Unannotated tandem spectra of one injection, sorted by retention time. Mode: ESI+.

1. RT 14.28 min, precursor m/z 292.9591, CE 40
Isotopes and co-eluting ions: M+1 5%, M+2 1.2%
128.9534 Th, 999

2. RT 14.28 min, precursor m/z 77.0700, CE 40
59.0598 Th, 999; 60.0437 Th, 772; 77.0700 Th, 865

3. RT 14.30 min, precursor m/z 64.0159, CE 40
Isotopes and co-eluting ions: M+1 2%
54.9695 Th, 790; 56.2423 Th, 999; 59.6372 Th, 784

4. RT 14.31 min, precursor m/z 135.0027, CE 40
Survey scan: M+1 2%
62.4125 Th, 317; 65.9684 Th, 285; 70.9229 Th, 329; 86.7275 Th, 348; 91.8224 Th, 454; 135.0028 Th, 999

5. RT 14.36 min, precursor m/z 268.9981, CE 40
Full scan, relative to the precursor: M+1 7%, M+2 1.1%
104.9922 Th, 999

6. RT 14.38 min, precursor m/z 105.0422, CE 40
66.7708 Th, 999; 80.6937 Th, 939; 81.8570 Th, 913; 96.3070 Th, 982

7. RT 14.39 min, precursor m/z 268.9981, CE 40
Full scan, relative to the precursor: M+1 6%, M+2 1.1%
104.9922 Th, 999; 105.9956 Th, 534

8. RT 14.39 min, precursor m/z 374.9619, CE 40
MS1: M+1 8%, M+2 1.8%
128.9534 Th, 999

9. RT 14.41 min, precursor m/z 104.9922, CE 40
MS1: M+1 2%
60.6490 Th, 802; 62.1486 Th, 733; 65.9538 Th, 989; 76.7859 Th, 818; 81.8922 Th, 932; 82.9335 Th, 999
91.8234 Th, 953; 96.5410 Th, 915

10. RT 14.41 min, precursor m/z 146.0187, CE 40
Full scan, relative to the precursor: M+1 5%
64.9071 Th, 101; 72.0809 Th, 134; 81.0841 Th, 133; 91.0745 Th, 108; 101.9991 Th, 130; 103.0406 Th, 104
104.9924 Th, 999; 125.0436 Th, 135

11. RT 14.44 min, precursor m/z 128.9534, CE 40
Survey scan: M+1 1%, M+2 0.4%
62.9819 Th, 165; 84.9637 Th, 136; 112.8398 Th, 26; 128.9534 Th, 999

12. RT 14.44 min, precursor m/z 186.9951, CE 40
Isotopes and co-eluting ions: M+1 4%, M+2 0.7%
68.9555 Th, 69; 71.0704 Th, 65; 104.9923 Th, 892; 105.9954 Th, 999

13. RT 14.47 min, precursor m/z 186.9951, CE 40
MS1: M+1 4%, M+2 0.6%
77.8306 Th, 42; 78.3407 Th, 50; 91.8215 Th, 46; 104.9923 Th, 999; 105.3650 Th, 42; 112.7930 Th, 49

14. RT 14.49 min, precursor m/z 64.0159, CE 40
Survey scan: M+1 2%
50.5319 Th, 667; 54.0939 Th, 848; 54.0967 Th, 632; 57.0977 Th, 999

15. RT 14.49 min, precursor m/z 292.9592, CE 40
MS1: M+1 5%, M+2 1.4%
128.9533 Th, 999

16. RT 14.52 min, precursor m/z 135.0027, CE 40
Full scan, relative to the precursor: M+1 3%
65.6140 Th, 266; 67.6852 Th, 252; 81.2400 Th, 294; 84.4224 Th, 265; 92.4642 Th, 314; 111.2438 Th, 283
135.0027 Th, 999

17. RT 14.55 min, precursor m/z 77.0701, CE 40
59.0598 Th, 999; 60.0438 Th, 705; 77.0700 Th, 860

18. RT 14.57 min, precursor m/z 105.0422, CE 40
51.6771 Th, 892; 66.2600 Th, 999

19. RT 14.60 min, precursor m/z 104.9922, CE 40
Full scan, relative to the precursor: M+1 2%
61.5910 Th, 833; 63.7749 Th, 806; 76.1973 Th, 837; 81.4497 Th, 867; 83.4123 Th, 817; 83.6748 Th, 912
92.0372 Th, 999; 94.8782 Th, 960

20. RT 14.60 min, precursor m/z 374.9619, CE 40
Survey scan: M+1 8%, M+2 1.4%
128.9534 Th, 999

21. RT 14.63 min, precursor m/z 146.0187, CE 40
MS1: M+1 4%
50.7911 Th, 81; 72.0807 Th, 165; 72.6434 Th, 98; 76.2327 Th, 93; 92.2890 Th, 124; 102.6314 Th, 104
104.9923 Th, 999

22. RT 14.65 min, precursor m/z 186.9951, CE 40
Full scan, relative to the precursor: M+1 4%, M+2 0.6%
104.9923 Th, 999

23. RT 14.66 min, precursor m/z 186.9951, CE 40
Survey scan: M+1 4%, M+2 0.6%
58.9857 Th, 59; 61.0869 Th, 72; 63.9832 Th, 64; 68.0719 Th, 69; 104.9923 Th, 951; 105.9956 Th, 999
109.8624 Th, 72

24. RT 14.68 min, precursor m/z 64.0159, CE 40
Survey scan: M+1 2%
62.3760 Th, 999

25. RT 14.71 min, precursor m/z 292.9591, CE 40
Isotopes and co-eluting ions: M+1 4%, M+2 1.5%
128.9534 Th, 999

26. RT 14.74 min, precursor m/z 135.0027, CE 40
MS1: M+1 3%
58.0764 Th, 356; 70.9773 Th, 325; 74.0383 Th, 313; 135.0029 Th, 999

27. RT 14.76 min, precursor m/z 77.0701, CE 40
59.0598 Th, 999; 60.0438 Th, 878; 77.0700 Th, 781

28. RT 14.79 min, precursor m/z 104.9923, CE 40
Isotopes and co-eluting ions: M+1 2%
55.2441 Th, 721; 61.9743 Th, 802; 78.8304 Th, 879; 95.0873 Th, 999

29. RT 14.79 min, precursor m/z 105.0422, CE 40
53.8882 Th, 495; 55.2250 Th, 566; 56.3789 Th, 603; 56.3818 Th, 614; 65.7129 Th, 549; 89.0096 Th, 722
91.8243 Th, 999

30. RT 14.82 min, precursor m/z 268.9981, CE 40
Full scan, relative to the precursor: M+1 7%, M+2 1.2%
104.9923 Th, 999; 105.9956 Th, 523

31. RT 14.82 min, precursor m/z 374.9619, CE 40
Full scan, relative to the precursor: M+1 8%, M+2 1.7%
128.9534 Th, 999

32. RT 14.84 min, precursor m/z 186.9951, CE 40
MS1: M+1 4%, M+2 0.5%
104.9922 Th, 999

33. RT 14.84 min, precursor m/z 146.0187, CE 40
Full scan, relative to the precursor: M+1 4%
72.0809 Th, 131; 102.0824 Th, 95; 104.9867 Th, 133; 104.9921 Th, 999

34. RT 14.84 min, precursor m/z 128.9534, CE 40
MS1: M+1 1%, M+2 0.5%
54.0268 Th, 21; 62.9819 Th, 192; 84.9636 Th, 156; 128.9534 Th, 999

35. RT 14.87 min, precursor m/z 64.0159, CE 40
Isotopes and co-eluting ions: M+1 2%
60.5264 Th, 990; 61.8563 Th, 999

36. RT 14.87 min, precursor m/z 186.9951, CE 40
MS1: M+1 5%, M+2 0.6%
52.2704 Th, 93; 66.3847 Th, 87; 104.9921 Th, 959; 105.9956 Th, 999; 124.8330 Th, 92

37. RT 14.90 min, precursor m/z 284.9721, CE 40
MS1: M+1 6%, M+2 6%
64.0907 Th, 130; 72.8799 Th, 150; 104.9921 Th, 350; 120.9663 Th, 999; 162.0501 Th, 302

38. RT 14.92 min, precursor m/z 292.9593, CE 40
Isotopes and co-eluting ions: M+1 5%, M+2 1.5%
128.9533 Th, 999

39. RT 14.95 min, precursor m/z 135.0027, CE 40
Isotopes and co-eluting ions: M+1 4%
55.7335 Th, 353; 57.1434 Th, 348; 58.0597 Th, 323; 61.7448 Th, 336; 69.7564 Th, 341; 73.6535 Th, 436
121.7409 Th, 426; 135.0027 Th, 999

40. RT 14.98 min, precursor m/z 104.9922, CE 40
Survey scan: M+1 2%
63.0595 Th, 853; 67.9990 Th, 872; 89.8898 Th, 905; 101.8829 Th, 999

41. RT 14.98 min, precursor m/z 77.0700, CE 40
59.0598 Th, 999; 60.0437 Th, 741; 77.0700 Th, 869

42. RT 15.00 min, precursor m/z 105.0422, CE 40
54.6944 Th, 646; 77.6239 Th, 999; 97.2624 Th, 810

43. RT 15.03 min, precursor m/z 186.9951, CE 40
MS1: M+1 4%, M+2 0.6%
104.9922 Th, 999; 110.8563 Th, 45

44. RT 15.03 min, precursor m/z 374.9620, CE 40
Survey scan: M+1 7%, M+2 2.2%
128.9532 Th, 999

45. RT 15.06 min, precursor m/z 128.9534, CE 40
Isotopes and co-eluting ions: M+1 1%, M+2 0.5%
62.9819 Th, 166; 84.9638 Th, 129; 86.8668 Th, 18; 128.9533 Th, 999

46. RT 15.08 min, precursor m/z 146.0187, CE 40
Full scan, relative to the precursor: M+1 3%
54.0706 Th, 126; 57.0338 Th, 170; 104.9923 Th, 999; 132.1390 Th, 145

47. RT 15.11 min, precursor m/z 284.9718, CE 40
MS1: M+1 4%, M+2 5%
52.5338 Th, 135; 55.5888 Th, 130; 62.2439 Th, 143; 72.5506 Th, 145; 104.9922 Th, 514; 114.3697 Th, 179
120.9664 Th, 999; 144.3896 Th, 183; 197.4811 Th, 170; 212.8166 Th, 172

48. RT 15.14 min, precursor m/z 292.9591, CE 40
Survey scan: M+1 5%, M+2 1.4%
128.9533 Th, 999

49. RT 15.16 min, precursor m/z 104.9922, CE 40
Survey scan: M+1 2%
61.5910 Th, 756; 66.9351 Th, 999

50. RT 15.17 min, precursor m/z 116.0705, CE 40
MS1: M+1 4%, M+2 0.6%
70.0652 Th, 999; 116.0706 Th, 260

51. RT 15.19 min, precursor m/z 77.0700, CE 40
59.0598 Th, 999; 60.0438 Th, 813; 77.0701 Th, 959

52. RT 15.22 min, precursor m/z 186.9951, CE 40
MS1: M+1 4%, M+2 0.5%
59.0045 Th, 58; 60.0927 Th, 59; 61.1087 Th, 61; 62.4363 Th, 54; 66.5437 Th, 66; 79.4770 Th, 56
83.3972 Th, 70; 104.9922 Th, 999; 118.3435 Th, 56; 125.3307 Th, 62

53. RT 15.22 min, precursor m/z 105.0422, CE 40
54.4307 Th, 752; 62.9874 Th, 863; 94.6657 Th, 999

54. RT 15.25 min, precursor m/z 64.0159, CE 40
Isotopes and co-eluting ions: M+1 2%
55.7137 Th, 779; 59.5312 Th, 999; 61.4025 Th, 732

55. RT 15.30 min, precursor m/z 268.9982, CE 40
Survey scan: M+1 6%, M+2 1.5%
104.9922 Th, 999

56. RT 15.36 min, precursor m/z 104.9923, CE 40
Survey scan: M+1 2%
76.5829 Th, 974; 93.1835 Th, 999

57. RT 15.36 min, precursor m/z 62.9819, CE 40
62.9818 Th, 999

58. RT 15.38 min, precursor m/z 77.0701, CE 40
59.0598 Th, 999; 60.0438 Th, 723; 77.0701 Th, 893

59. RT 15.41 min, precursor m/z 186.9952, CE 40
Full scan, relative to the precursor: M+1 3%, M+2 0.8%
88.0216 Th, 59; 104.9922 Th, 999; 141.1465 Th, 98

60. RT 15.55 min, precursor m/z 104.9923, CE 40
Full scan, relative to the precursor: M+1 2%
50.7827 Th, 999; 51.1240 Th, 780; 52.3421 Th, 800; 53.4892 Th, 846; 97.5906 Th, 965

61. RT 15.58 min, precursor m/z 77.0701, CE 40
59.0598 Th, 999; 60.0438 Th, 659; 77.0701 Th, 775

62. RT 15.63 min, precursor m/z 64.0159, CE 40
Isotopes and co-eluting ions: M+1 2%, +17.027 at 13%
51.2936 Th, 836; 58.4336 Th, 999

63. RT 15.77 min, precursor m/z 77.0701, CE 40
59.0598 Th, 999; 60.0438 Th, 786; 77.0700 Th, 836

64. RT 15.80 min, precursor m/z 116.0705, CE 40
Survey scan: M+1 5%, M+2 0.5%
70.0652 Th, 999; 116.0706 Th, 300

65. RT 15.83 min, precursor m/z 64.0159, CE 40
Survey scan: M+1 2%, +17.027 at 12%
52.2011 Th, 999; 53.3414 Th, 930; 54.8783 Th, 934; 57.6765 Th, 975

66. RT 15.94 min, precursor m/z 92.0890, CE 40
57.0522 Th, 888; 74.0785 Th, 993; 75.0625 Th, 999; 92.0890 Th, 910

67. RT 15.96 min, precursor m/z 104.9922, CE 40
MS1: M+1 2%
79.0541 Th, 620; 82.8927 Th, 643; 88.0661 Th, 999

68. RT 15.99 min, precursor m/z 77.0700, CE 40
59.0598 Th, 999; 60.0438 Th, 755; 77.0701 Th, 845

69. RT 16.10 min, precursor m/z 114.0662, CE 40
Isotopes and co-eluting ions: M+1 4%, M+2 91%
86.0713 Th, 123; 114.0661 Th, 999

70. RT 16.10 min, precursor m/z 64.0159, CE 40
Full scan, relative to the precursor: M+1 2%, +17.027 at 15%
50.4093 Th, 999; 54.4495 Th, 751; 54.6639 Th, 872; 59.7641 Th, 776; 61.9244 Th, 925

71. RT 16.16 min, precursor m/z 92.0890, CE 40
57.0523 Th, 839; 74.0784 Th, 981; 75.0625 Th, 999; 92.0890 Th, 730

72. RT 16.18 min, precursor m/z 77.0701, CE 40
59.0598 Th, 999; 60.0438 Th, 713; 77.0700 Th, 910

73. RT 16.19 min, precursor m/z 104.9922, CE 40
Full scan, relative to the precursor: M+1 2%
88.0661 Th, 999; 91.0676 Th, 956

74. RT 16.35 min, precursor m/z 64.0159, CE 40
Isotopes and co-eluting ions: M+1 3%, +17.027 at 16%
57.1348 Th, 999

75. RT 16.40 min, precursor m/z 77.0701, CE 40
59.0598 Th, 999; 60.0438 Th, 729; 77.0700 Th, 773

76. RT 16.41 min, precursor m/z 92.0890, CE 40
57.0523 Th, 812; 74.0785 Th, 892; 75.0626 Th, 999; 92.0890 Th, 851

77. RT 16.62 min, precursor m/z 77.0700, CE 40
59.0598 Th, 999; 60.0438 Th, 848; 77.0701 Th, 898

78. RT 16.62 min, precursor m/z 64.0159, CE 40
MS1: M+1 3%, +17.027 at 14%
51.5051 Th, 999

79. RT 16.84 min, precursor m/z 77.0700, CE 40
59.0598 Th, 999; 60.0438 Th, 796; 77.0700 Th, 897

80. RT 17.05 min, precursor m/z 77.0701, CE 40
59.0598 Th, 999; 60.0438 Th, 795; 77.0700 Th, 953

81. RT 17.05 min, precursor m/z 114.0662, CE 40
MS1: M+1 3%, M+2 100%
86.0712 Th, 161; 114.0661 Th, 999

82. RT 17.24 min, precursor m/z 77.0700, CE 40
59.0597 Th, 999; 60.0437 Th, 658; 77.0700 Th, 818

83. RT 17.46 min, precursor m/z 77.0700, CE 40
59.0598 Th, 999; 60.0438 Th, 728; 77.0700 Th, 902

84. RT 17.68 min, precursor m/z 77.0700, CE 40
59.0598 Th, 999; 60.0438 Th, 742; 77.0700 Th, 956

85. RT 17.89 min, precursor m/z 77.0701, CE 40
59.0598 Th, 999; 60.0438 Th, 799; 77.0700 Th, 879

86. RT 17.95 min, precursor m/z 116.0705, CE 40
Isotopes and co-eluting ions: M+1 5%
70.0652 Th, 999; 116.0706 Th, 277

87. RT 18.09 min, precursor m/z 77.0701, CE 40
59.0598 Th, 999; 60.0438 Th, 780; 77.0701 Th, 917

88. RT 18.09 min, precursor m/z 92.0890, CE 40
57.0522 Th, 714; 74.0785 Th, 811; 75.0625 Th, 999; 92.0890 Th, 759

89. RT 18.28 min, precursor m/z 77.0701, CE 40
59.0598 Th, 999; 60.0437 Th, 730; 77.0700 Th, 786

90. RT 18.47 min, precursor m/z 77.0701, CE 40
59.0598 Th, 999; 60.0438 Th, 734; 77.0700 Th, 841

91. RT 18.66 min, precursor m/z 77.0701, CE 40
59.0598 Th, 999; 60.0437 Th, 847; 77.0700 Th, 978

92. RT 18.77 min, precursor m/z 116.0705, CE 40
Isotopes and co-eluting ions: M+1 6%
70.0652 Th, 999; 116.0707 Th, 281

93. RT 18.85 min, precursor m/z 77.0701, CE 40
59.0598 Th, 999; 60.0438 Th, 727; 77.0700 Th, 876

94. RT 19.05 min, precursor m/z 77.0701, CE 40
59.0598 Th, 999; 60.0438 Th, 743; 77.0700 Th, 919

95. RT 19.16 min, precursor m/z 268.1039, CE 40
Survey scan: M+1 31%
100.1121 Th, 62; 112.1124 Th, 40; 122.0708 Th, 48; 123.0797 Th, 66; 136.0617 Th, 999

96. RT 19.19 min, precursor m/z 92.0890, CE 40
57.0523 Th, 848; 74.0785 Th, 933; 75.0625 Th, 999; 92.0889 Th, 793

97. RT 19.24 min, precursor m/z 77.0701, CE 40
59.0598 Th, 999; 60.0438 Th, 736; 77.0700 Th, 835

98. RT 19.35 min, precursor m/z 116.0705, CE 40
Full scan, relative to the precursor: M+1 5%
70.0651 Th, 999; 116.0705 Th, 276

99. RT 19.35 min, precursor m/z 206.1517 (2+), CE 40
58.0654 Th, 207; 60.0810 Th, 91; 82.9976 Th, 87; 84.0807 Th, 469; 101.0083 Th, 140; 124.0242 Th, 522
142.0348 Th, 262; 184.1563 Th, 113; 206.1517 Th, 999; 241.1543 Th, 311

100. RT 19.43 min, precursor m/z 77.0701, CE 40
59.0597 Th, 999; 60.0437 Th, 682; 77.0700 Th, 770

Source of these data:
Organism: Mus musculus
MS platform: Thermo Q Exactive Orbitrap
Run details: treatment: none (no isotopic labeling); genotype: wild type; material: embryonic stem cell derived eye organoids; extract: 80% methanol; strain: Rx-GFP knock-in EB5 embryonic stem cell line; chromatography: HILIC; XBridge BEH Amide (100 x 3.0mm, 3.5um)
Title: Natural abundance of isotopic metabolite detection in mouse eye orgnaoids.
